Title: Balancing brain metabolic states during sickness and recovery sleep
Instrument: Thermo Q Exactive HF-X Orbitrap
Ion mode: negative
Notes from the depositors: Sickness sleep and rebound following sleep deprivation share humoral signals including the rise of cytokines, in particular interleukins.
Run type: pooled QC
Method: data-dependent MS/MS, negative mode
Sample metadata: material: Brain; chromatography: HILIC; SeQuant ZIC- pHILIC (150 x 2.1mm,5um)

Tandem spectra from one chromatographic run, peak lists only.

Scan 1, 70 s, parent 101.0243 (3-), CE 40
57.0343 / 999; 57.1993 / 459; 86.6419 / 503
87.5687 / 470; 101.0242 / 866; 244.4484 / 571

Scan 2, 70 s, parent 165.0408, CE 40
74.9908 / 78; 79.9573 / 950; 80.9650 / 60
121.0295 / 431; 149.0095 / 999; 165.0414 / 186

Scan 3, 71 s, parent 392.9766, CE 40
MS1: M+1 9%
68.9955 / 38; 71.9552 / 11; 92.9954 / 41
118.9922 / 67; 130.9918 / 13; 142.9921 / 13
168.9898 / 16; 192.9893 / 76; 242.9863 / 209
304.2752 / 17; 342.9789 / 26; 392.9770 / 999

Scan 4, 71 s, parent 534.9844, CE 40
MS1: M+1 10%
62.0006 / 236; 98.9247 / 248; 304.2698 / 999
317.7105 / 239; 392.9751 / 412

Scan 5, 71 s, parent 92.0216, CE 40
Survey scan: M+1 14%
59.9671 / 75; 60.9667 / 55; 74.9907 / 306
75.9901 / 999; 75.9943 / 176; 92.0216 / 138

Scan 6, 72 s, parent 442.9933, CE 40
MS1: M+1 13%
96.9601 / 83; 116.9956 / 129; 118.9920 / 63
154.9051 / 55; 166.9927 / 792; 168.9893 / 999
182.9879 / 116; 186.9988 / 443; 216.9899 / 86
218.9861 / 912; 268.9835 / 261; 382.9739 / 173
384.2909 / 66; 442.9925 / 706

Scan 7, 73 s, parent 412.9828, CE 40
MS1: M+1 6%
68.9955 / 91; 118.9919 / 105; 192.9899 / 140
228.7528 / 83; 228.7786 / 68; 242.9857 / 307
330.8116 / 45; 358.7812 / 54; 377.2924 / 54
392.9769 / 999; 412.9810 / 98

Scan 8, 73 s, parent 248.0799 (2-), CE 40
79.9573 / 52; 169.9854 / 50; 170.0035 / 31
176.9937 / 121; 184.0018 / 664; 184.5040 / 74
184.9921 / 33; 191.0089 / 54; 230.7722 / 43
230.7936 / 32; 248.0802 / 999; 304.2748 / 27

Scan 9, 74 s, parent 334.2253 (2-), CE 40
62.9639 / 57; 78.9590 / 149; 80.9746 / 999
125.0970 / 218; 187.0974 / 50; 215.1105 / 60
334.2225 / 60

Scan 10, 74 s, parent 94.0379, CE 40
66.0348 / 98; 75.9901 / 38; 76.9700 / 575
94.0377 / 999

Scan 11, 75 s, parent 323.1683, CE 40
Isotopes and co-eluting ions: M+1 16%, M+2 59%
79.9571 / 33; 96.9600 / 209; 122.9747 / 19
183.0120 / 130; 184.0188 / 26; 199.1700 / 29
209.0257 / 65; 210.0356 / 24; 223.0431 / 44
237.0582 / 41; 251.0758 / 28; 265.0904 / 27
278.3183 / 21; 304.2934 / 66; 323.1660 / 999

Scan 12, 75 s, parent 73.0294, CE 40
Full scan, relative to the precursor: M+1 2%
71.0139 / 7; 73.0294 / 999

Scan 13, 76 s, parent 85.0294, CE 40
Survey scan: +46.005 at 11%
85.0041 / 123; 85.0294 / 999

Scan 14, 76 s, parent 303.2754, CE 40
55.9602 / 62; 59.0136 / 494; 205.1962 / 238
259.2430 / 999

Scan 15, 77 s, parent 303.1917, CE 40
52.9247 / 78; 59.0136 / 635; 205.1957 / 245
259.2429 / 999; 284.2935 / 101; 285.9066 / 92

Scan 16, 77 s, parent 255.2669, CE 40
230.1827 / 999

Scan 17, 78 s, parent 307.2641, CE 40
76.8786 / 24; 79.9570 / 47; 87.0449 / 58
96.9600 / 484; 199.1705 / 315; 237.1239 / 91
239.7406 / 26; 304.2758 / 31; 307.2637 / 999

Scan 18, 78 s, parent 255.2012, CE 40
229.5662 / 999

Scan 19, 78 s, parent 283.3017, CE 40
283.2643 / 999

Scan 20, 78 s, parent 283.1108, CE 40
98.9394 / 985; 183.0170 / 999

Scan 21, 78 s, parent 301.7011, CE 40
59.0136 / 523; 67.9824 / 386; 72.8749 / 361
228.8545 / 387; 257.2280 / 999

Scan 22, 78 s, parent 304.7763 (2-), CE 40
55.0422 / 140; 58.5729 / 128; 59.0136 / 999
59.4999 / 136; 61.0173 / 128; 79.9572 / 377
96.2488 / 138; 101.6448 / 146; 107.4903 / 162
153.8938 / 137; 160.4880 / 131; 178.4749 / 133
206.1992 / 309; 259.2435 / 213; 260.2460 / 816
261.2517 / 429; 278.0620 / 149; 405.9522 / 138
424.4771 / 163; 595.8367 / 134

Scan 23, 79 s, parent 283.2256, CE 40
70.8151 / 743; 70.8196 / 717; 138.9274 / 354
229.6730 / 999

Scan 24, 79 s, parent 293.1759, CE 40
96.9600 / 975; 136.0892 / 81; 192.1154 / 60
193.1596 / 166; 249.1860 / 54; 293.1790 / 999

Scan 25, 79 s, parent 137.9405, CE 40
108.0216 / 999; 111.9375 / 380; 137.9405 / 189

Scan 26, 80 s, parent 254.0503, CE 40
57.1293 / 400; 70.5056 / 404; 166.0542 / 999
194.6066 / 502; 231.5946 / 779

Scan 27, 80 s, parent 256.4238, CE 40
64.0583 / 756; 64.0622 / 793; 74.0246 / 999

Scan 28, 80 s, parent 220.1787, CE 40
148.0530 / 87; 205.1234 / 377; 205.1446 / 23
220.1790 / 999

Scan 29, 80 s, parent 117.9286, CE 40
100.9258 / 249; 117.9286 / 999

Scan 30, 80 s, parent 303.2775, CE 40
59.0136 / 999; 83.0500 / 225; 205.1958 / 192
259.2436 / 859; 303.2739 / 301

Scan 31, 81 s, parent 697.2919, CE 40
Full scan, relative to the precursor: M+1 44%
59.0136 / 432; 60.0171 / 53; 60.9929 / 999
78.9591 / 58; 205.1600 / 111; 206.1636 / 80
233.1917 / 53; 234.1949 / 41; 277.1810 / 468
278.1842 / 510; 279.1867 / 182; 417.2371 / 76
418.2419 / 181; 419.2461 / 159

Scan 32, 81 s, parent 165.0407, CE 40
74.9906 / 80; 79.9573 / 170; 91.0220 / 43
121.0294 / 112; 149.0094 / 999; 165.0408 / 217

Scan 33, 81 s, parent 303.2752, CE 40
59.0136 / 664; 61.9219 / 82; 155.1641 / 88
183.0809 / 105; 205.1965 / 340; 259.2434 / 999

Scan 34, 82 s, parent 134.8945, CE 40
93.0344 / 27; 99.9257 / 35; 107.0498 / 36
109.9418 / 71; 134.8946 / 999

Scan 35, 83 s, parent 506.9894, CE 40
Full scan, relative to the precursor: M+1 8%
73.9972 / 133; 78.9591 / 118; 118.9924 / 129
131.0655 / 121; 152.9957 / 126; 242.9861 / 146
266.1904 / 122; 279.2329 / 866; 304.2685 / 421
359.0620 / 131; 392.9778 / 999

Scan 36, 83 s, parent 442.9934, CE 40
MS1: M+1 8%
116.9954 / 97; 118.9920 / 72; 166.9925 / 663
168.9893 / 931; 182.9872 / 87; 186.9987 / 301
216.9915 / 122; 218.9863 / 999; 227.8237 / 201
227.8573 / 74; 229.8443 / 74; 229.8660 / 83
236.9941 / 74; 268.9825 / 252; 318.9785 / 64
359.1536 / 83; 382.9731 / 178; 433.4454 / 62
442.9940 / 639

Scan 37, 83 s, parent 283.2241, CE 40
228.2071 / 999

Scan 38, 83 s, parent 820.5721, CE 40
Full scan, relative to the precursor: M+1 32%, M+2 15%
71.0138 / 60; 78.9590 / 951; 125.0008 / 526
152.9956 / 202; 163.0169 / 61; 179.0117 / 81
255.2027 / 56; 255.2330 / 953; 281.2487 / 999
419.2567 / 153; 445.2716 / 65; 699.4948 / 80

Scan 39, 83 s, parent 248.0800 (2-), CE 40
79.9573 / 53; 176.9938 / 78; 184.0018 / 876
184.5043 / 109; 227.3389 / 46; 248.0801 / 999

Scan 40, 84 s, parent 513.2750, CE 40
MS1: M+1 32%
62.9640 / 625; 78.9590 / 999; 80.9747 / 430
167.0111 / 66; 197.0216 / 63; 229.8873 / 59
349.2506 / 47; 419.2924 / 136; 449.3015 / 90
513.2751 / 809

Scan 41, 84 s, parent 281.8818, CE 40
58.0296 / 999; 134.8511 / 496; 229.8476 / 481

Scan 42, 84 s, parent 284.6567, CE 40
71.0658 / 521; 71.0704 / 460; 227.7240 / 999

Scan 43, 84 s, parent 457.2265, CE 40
78.9589 / 71; 99.9257 / 70; 100.9336 / 820
115.9207 / 999; 116.9285 / 106; 152.9957 / 167
172.9552 / 112; 457.2274 / 133

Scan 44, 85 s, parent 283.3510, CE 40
283.1915 / 6; 283.2642 / 999

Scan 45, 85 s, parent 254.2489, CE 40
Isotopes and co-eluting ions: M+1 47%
58.0296 / 15; 98.9008 / 12; 130.1237 / 12
136.9653 / 11; 166.0541 / 12; 210.1587 / 20
254.2496 / 999

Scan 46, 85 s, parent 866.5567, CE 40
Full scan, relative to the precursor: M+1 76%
71.0137 / 40; 78.9590 / 400; 125.0007 / 153
152.9955 / 113; 255.2329 / 999; 283.2423 / 73
304.2763 / 58; 327.2327 / 235; 341.2479 / 99
391.2260 / 41; 745.4785 / 48

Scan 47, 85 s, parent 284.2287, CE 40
71.0657 / 999; 71.0704 / 654

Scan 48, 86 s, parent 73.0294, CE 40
72.9930 / 25; 73.0294 / 999

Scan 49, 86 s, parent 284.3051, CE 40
71.0657 / 999; 71.0704 / 723; 229.8271 / 619
229.8495 / 558

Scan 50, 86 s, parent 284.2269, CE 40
71.0659 / 999; 71.0705 / 851

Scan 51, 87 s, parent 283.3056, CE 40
70.8151 / 879; 70.8195 / 999

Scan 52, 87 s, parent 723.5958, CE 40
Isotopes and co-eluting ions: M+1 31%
78.9590 / 81; 152.9955 / 47; 255.2331 / 49
283.2643 / 999; 284.2682 / 53; 303.2328 / 59
304.2368 / 50; 723.6053 / 69

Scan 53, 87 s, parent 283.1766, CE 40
84.9077 / 669; 123.1066 / 703; 229.8660 / 999

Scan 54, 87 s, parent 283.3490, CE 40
283.1901 / 7; 283.2642 / 999; 283.3214 / 6
283.3380 / 6

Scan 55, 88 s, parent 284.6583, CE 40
71.0659 / 999; 71.0705 / 634

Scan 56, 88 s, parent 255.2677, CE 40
255.2329 / 999

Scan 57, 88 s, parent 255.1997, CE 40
255.2330 / 999

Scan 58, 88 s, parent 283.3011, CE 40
70.8198 / 999; 229.8793 / 746

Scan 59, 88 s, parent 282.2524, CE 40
58.0295 / 674; 231.8170 / 410; 245.0367 / 180
282.2543 / 999

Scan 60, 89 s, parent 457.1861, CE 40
78.9590 / 65; 99.9255 / 63; 100.9335 / 787
115.9206 / 999; 116.9283 / 124; 152.9958 / 135
172.9543 / 121

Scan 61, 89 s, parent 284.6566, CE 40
71.0662 / 968; 71.0700 / 999; 184.9704 / 449
229.8146 / 460; 229.8484 / 851

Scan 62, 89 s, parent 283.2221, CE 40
70.8150 / 782; 229.5765 / 999

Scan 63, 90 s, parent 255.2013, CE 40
229.8109 / 697; 229.8345 / 999
